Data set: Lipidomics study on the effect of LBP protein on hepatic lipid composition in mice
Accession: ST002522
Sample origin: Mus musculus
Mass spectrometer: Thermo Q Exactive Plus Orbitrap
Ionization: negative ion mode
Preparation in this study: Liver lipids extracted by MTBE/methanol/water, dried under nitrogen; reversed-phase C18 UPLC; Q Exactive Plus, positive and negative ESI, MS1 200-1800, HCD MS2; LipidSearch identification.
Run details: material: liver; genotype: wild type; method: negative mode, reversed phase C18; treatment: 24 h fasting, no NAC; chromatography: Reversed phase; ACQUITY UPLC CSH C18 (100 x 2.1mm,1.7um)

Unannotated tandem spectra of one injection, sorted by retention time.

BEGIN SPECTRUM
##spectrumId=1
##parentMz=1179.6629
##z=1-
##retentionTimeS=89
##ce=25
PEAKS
  138.0734 / 12
  152.9952 / 11
  224.0688 / 14
  229.1962 / 27
  242.0796 / 46
  283.2431 / 200
  327.2328 / 686
  552.3098 / 1000
  612.3315 / 60
END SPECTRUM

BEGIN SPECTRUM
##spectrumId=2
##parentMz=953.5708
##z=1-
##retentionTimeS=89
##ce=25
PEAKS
  110.9384 / 11
  144.8988 / 12
  301.2194 / 18
  386.2371 / 1000
  410.2378 / 17
  469.5400 / 12
END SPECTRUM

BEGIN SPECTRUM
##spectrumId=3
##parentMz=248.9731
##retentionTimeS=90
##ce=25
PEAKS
  151.0260 / 6
  248.9731 / 1000
END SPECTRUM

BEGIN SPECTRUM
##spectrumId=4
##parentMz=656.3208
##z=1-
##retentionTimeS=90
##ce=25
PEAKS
  78.9577 / 12
  89.0230 / 20
  112.9847 / 87
  122.0004 / 36
  131.0667 / 11
  140.0115 / 29
  152.9950 / 222
  194.0214 / 11
  196.0375 / 195
  214.0481 / 57
  229.1967 / 47
  238.0474 / 14
  268.0589 / 259
  283.2431 / 336
  297.2210 / 12
  327.2328 / 1000
  328.0802 / 16
  346.0905 / 17
  481.2357 / 11
  524.2781 / 677
  566.2908 / 58
  596.2960 / 29
  656.3214 / 864
END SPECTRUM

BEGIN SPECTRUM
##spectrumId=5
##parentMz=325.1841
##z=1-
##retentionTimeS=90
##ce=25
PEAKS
  281.2278 / 12
  301.2153 / 10
  325.1840 / 1000
END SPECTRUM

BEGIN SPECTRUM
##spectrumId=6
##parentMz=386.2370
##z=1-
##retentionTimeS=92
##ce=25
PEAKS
  226.7704 / 7
  301.2250 / 6
  386.2369 / 1000
END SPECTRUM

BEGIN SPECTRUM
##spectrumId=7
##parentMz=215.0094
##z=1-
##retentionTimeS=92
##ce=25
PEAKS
  214.9599 / 8
  215.0094 / 1000
  215.1279 / 12
  215.1641 / 11
END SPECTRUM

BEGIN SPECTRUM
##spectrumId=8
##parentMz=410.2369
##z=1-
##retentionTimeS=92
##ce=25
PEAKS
  410.2370 / 1000
  410.3674 / 7
END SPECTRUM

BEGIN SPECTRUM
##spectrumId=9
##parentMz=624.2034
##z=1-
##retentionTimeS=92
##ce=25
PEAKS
  78.9579 / 361
  99.9250 / 66
  115.9197 / 70
  116.9278 / 98
  141.9591 / 290
  152.9951 / 1000
  171.0060 / 61
  178.8842 / 79
  179.8918 / 397
  180.8991 / 130
  196.0377 / 126
  196.8946 / 453
  204.9237 / 143
  205.9313 / 266
  222.9337 / 251
  223.9398 / 83
  235.9179 / 205
  236.9263 / 131
  247.9427 / 83
  261.9591 / 73
  277.9521 / 169
  278.9602 / 63
  279.9682 / 647
  280.9769 / 82
  283.2427 / 81
  327.2329 / 207
  383.1417 / 70
  427.1304 / 178
  431.0468 / 66
  481.2404 / 96
  547.1569 / 113
  564.1591 / 174
  588.1862 / 322
  606.1926 / 339
  620.1697 / 133
  624.2021 / 857
END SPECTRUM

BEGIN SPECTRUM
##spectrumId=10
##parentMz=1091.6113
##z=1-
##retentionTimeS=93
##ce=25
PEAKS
  140.0107 / 15
  196.0375 / 30
  214.0482 / 74
  229.1959 / 43
  249.1849 / 11
  283.2430 / 328
  327.2328 / 1000
  524.2781 / 876
END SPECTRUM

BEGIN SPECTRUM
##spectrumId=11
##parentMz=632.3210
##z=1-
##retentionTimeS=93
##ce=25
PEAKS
  112.9846 / 36
  122.0003 / 29
  140.0114 / 12
  152.9950 / 145
  196.0374 / 124
  214.0485 / 33
  238.0490 / 10
  259.2435 / 44
  268.0591 / 183
  303.2329 / 1000
  500.2785 / 426
  542.2885 / 38
  572.3023 / 18
  632.3213 / 518
END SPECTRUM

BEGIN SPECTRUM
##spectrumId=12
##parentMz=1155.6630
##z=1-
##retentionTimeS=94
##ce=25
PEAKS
  138.0745 / 13
  138.0852 / 12
  152.9949 / 21
  168.0433 / 11
  224.0695 / 23
  229.1960 / 21
  242.0798 / 69
  259.2438 / 34
  283.2429 / 198
  301.2258 / 32
  303.2328 / 945
  327.2329 / 602
  528.3094 / 882
  552.3098 / 1000
  588.3305 / 53
  612.3318 / 58
END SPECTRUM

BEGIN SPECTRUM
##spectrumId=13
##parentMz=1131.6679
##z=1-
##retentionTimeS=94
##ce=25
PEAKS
  126.0744 / 11
  132.0750 / 10
  138.0746 / 17
  152.9955 / 19
  168.0416 / 15
  224.0690 / 32
  229.1961 / 29
  242.0798 / 100
  259.2432 / 30
  279.2328 / 888
  283.2429 / 183
  301.2064 / 11
  303.1762 / 13
  303.2328 / 845
  327.2330 / 629
  504.3098 / 863
  504.3971 / 14
  528.3096 / 854
  552.3100 / 1000
  564.3334 / 56
  588.3336 / 54
  612.3323 / 50
END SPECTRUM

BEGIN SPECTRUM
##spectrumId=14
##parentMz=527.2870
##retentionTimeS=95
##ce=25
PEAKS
  78.9576 / 32
  82.0570 / 19
  140.0104 / 45
  142.0153 / 20
  183.9380 / 17
  196.0378 / 53
  197.0410 / 39
  198.0428 / 49
  214.0479 / 53
  215.0515 / 68
  216.0533 / 109
  217.0553 / 26
  229.1951 / 38
  230.2005 / 76
  231.2022 / 48
  232.2056 / 20
  251.1929 / 17
  268.9774 / 17
  283.2432 / 154
  284.2463 / 563
  285.2496 / 270
  286.2533 / 262
  301.2206 / 29
  303.2327 / 23
  327.2325 / 199
  328.2364 / 914
  329.2394 / 586
  330.2426 / 1000
  527.2868 / 659
END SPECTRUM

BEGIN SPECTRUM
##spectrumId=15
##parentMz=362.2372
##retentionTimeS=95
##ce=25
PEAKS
  362.1318 / 7
  362.2371 / 1000
  362.3445 / 8
END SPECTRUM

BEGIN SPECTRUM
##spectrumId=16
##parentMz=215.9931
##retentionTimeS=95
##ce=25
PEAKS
  144.0078 / 21
  215.9928 / 1000
END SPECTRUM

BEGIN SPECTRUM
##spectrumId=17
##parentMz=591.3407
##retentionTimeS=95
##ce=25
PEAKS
  244.0842 / 29
  259.2425 / 29
  260.2470 / 64
  261.2502 / 29
  262.2514 / 24
  301.2249 / 41
  303.2329 / 353
  304.2066 / 14
  304.2359 / 1000
  304.2759 / 27
  305.2390 / 617
  306.2421 / 541
  409.4041 / 24
  529.3128 / 120
  530.3147 / 153
  531.3177 / 773
END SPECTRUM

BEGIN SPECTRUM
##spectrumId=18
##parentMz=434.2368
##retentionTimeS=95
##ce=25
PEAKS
  79.9562 / 8
  110.9434 / 6
  124.0064 / 218
  152.9949 / 19
  249.1543 / 7
  308.0783 / 7
  398.4716 / 7
  434.2371 / 1000
END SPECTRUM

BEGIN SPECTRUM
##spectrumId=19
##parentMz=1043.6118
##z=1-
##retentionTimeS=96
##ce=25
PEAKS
  78.9578 / 14
  131.0657 / 13
  140.0111 / 23
  177.1642 / 11
  196.0375 / 43
  214.0482 / 99
  229.1958 / 45
  259.2430 / 26
  279.2333 / 15
  283.2430 / 343
  297.2214 / 11
  301.2239 / 12
  303.2329 / 495
  327.2328 / 1000
  500.2784 / 259
  524.2781 / 975
END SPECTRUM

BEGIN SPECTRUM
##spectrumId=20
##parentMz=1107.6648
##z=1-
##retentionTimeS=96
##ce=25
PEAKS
  126.0754 / 13
  132.0748 / 11
  168.0426 / 15
  224.0690 / 21
  242.0792 / 64
  259.2427 / 31
  279.2328 / 949
  303.2329 / 908
  504.3098 / 989
  528.3095 / 1000
  564.3310 / 93
  588.3313 / 79
END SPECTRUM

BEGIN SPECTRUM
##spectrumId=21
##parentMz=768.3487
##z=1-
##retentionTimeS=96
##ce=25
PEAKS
  196.0383 / 28
  214.0487 / 74
  229.1966 / 61
  283.2432 / 342
  301.2213 / 110
  317.0768 / 22
  327.2328 / 1000
  327.2773 / 48
  524.2790 / 729
END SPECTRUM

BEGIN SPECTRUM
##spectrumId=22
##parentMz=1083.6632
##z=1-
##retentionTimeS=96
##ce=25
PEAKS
  126.0744 / 11
  242.0788 / 31
  279.2328 / 868
  301.2180 / 23
  478.2913 / 10
  504.3098 / 1000
  564.3307 / 94
END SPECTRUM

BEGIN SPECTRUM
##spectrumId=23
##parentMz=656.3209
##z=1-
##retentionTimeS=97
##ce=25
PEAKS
  78.9578 / 16
  112.9846 / 170
  122.0002 / 34
  140.0106 / 22
  152.9950 / 203
  164.0765 / 16
  191.1800 / 12
  194.0213 / 11
  196.0373 / 212
  214.0482 / 55
  226.8419 / 26
  229.1968 / 47
  249.1859 / 12
  268.0591 / 259
  283.2070 / 13
  283.2430 / 365
  297.2231 / 11
  327.2327 / 1000
  346.0929 / 10
  524.2780 / 782
  566.2898 / 66
  596.3015 / 29
  638.3091 / 10
  656.3211 / 899
END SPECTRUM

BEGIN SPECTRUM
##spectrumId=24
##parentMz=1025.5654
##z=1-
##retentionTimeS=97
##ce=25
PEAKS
  78.9579 / 11
  140.0103 / 19
  196.0372 / 48
  205.1948 / 11
  214.0483 / 94
  229.1962 / 32
  259.2430 / 49
  283.2431 / 218
  303.2329 / 1000
  327.2330 / 703
  500.2785 / 467
  524.2784 / 608
END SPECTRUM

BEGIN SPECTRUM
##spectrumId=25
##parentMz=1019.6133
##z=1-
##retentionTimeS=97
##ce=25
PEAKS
  140.0110 / 10
  196.0373 / 15
  214.0479 / 44
  259.2431 / 52
  279.2329 / 84
  303.2329 / 1000
  476.2787 / 43
  500.2784 / 589
END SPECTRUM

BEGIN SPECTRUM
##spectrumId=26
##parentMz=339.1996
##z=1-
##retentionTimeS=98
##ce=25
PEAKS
  301.2274 / 7
  339.1999 / 1000
END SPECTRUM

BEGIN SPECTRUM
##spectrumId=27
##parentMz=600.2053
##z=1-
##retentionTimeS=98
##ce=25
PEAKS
  78.9581 / 269
  115.9197 / 67
  116.9278 / 81
  141.9595 / 262
  150.9788 / 41
  152.9951 / 943
  171.0063 / 67
  178.8836 / 59
  179.8915 / 243
  180.8994 / 83
  192.0064 / 40
  196.0374 / 54
  196.8944 / 362
  204.9234 / 69
  205.9308 / 161
  222.9344 / 113
  223.9418 / 49
  235.9181 / 130
  236.9257 / 95
  247.9417 / 67
  252.9200 / 78
  277.9529 / 162
  279.9688 / 399
  295.9666 / 41
  303.2330 / 270
  359.1407 / 56
  403.1314 / 91
  445.0610 / 51
  457.2361 / 90
  522.1457 / 44
  523.1561 / 144
  540.1589 / 211
  564.1823 / 344
  582.1954 / 370
  596.1731 / 109
  600.2042 / 1000
END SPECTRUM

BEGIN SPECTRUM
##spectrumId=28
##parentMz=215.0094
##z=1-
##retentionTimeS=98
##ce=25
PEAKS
  214.9597 / 8
  215.0094 / 1000
  215.0482 / 7
  215.1279 / 12
  215.1645 / 6
END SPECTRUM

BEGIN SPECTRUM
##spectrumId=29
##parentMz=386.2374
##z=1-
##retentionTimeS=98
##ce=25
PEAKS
  386.2372 / 1000
  386.3524 / 7
END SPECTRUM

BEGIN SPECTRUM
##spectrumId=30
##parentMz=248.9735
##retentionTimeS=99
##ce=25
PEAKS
  151.0253 / 17
  248.9731 / 1000
END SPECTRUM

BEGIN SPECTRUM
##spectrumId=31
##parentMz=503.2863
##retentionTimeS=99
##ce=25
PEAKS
  78.9580 / 20
  140.0108 / 19
  144.9089 / 25
  196.0379 / 27
  197.0403 / 24
  198.0412 / 26
  214.0488 / 50
  215.0526 / 26
  216.0531 / 55
  259.2420 / 23
  260.2475 / 68
  261.2502 / 39
  262.2534 / 35
  277.1233 / 61
  277.2177 / 40
  278.2206 / 101
  279.2321 / 38
  303.2335 / 256
  304.2065 / 12
  304.2365 / 1000
  304.2772 / 30
  305.2397 / 594
  306.2093 / 15
  306.2424 / 967
  355.8386 / 20
  503.2864 / 405
END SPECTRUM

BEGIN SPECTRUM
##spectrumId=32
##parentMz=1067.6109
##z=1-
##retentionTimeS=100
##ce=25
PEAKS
  78.9579 / 19
  131.0662 / 11
  140.0107 / 24
  191.1799 / 11
  196.0373 / 71
  214.0481 / 100
  229.1959 / 44
  259.2430 / 37
  283.2430 / 339
  301.2025 / 10
  303.2329 / 816
  327.2328 / 968
  500.2785 / 439
  524.2781 / 1000
END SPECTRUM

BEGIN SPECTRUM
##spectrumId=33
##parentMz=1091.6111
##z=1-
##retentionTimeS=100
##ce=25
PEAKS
  78.9580 / 18
  131.0658 / 16
  140.0106 / 18
  196.0375 / 56
  214.0483 / 67
  229.1952 / 49
  283.2432 / 337
  297.2206 / 16
  301.2110 / 16
  301.2448 / 11
  327.2328 / 979
  524.2781 / 1000
END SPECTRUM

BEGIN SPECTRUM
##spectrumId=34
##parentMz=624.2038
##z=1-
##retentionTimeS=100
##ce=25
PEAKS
  78.9579 / 384
  115.9195 / 80
  116.9274 / 87
  141.9594 / 298
  150.9790 / 66
  152.9951 / 1000
  171.0052 / 65
  178.8840 / 88
  179.8913 / 336
  180.8991 / 119
  196.0373 / 129
  196.8946 / 471
  204.9233 / 114
  205.9308 / 283
  222.9345 / 212
  223.9406 / 81
  235.9179 / 246
  236.9254 / 110
  247.9413 / 118
  251.1276 / 76
  277.9533 / 192
  278.9601 / 68
  279.9680 / 606
  283.2437 / 80
  327.2319 / 145
  383.1397 / 68
  427.1304 / 128
  431.0454 / 79
  481.2354 / 144
  547.1569 / 125
  555.2468 / 113
  564.1609 / 203
  588.1832 / 318
  606.1951 / 525
  620.1740 / 100
  624.2024 / 896
END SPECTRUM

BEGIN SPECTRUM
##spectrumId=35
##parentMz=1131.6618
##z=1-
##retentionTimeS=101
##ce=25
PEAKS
  138.0753 / 14
  168.0427 / 19
  224.0683 / 40
  229.1953 / 22
  242.0794 / 79
  259.2424 / 25
  279.2330 / 697
  283.2429 / 161
  303.2328 / 520
  303.6933 / 13
  327.2326 / 542
  504.2236 / 26
  504.3096 / 917
  505.5612 / 17
  528.3093 / 674
  552.3098 / 1000
  564.3301 / 49
  588.3307 / 33
  612.3311 / 60
END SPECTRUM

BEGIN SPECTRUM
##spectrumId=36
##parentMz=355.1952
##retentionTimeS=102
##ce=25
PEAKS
  174.0419 / 7
  227.2889 / 14
  278.0844 / 6
  301.2185 / 14
  355.1948 / 1000
END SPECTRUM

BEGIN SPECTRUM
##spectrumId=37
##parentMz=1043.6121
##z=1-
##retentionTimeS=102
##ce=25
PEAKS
  78.9580 / 16
  131.0657 / 10
  140.0110 / 22
  196.0375 / 69
  214.0483 / 88
  229.1958 / 36
  259.2428 / 38
  279.2330 / 117
  283.2430 / 278
  303.2329 / 647
  327.2329 / 845
  476.2779 / 70
  500.2784 / 396
  524.2781 / 1000
END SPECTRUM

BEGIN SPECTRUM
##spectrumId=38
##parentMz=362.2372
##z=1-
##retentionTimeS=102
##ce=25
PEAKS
  362.2371 / 1000
  362.3455 / 8
END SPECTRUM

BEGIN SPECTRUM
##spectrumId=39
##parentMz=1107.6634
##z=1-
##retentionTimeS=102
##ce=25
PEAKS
  132.0742 / 13
  224.0686 / 33
  231.1768 / 12
  242.0794 / 47
  259.2407 / 23
  279.2329 / 748
  303.2329 / 795
  351.7377 / 11
  410.3313 / 11
  504.3098 / 1000
  528.3096 / 978
  564.3318 / 63
  587.0876 / 11
  588.3295 / 80
  988.2842 / 13
END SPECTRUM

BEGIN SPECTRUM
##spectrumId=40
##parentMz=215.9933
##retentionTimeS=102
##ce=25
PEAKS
  144.0079 / 22
  215.9932 / 1000
END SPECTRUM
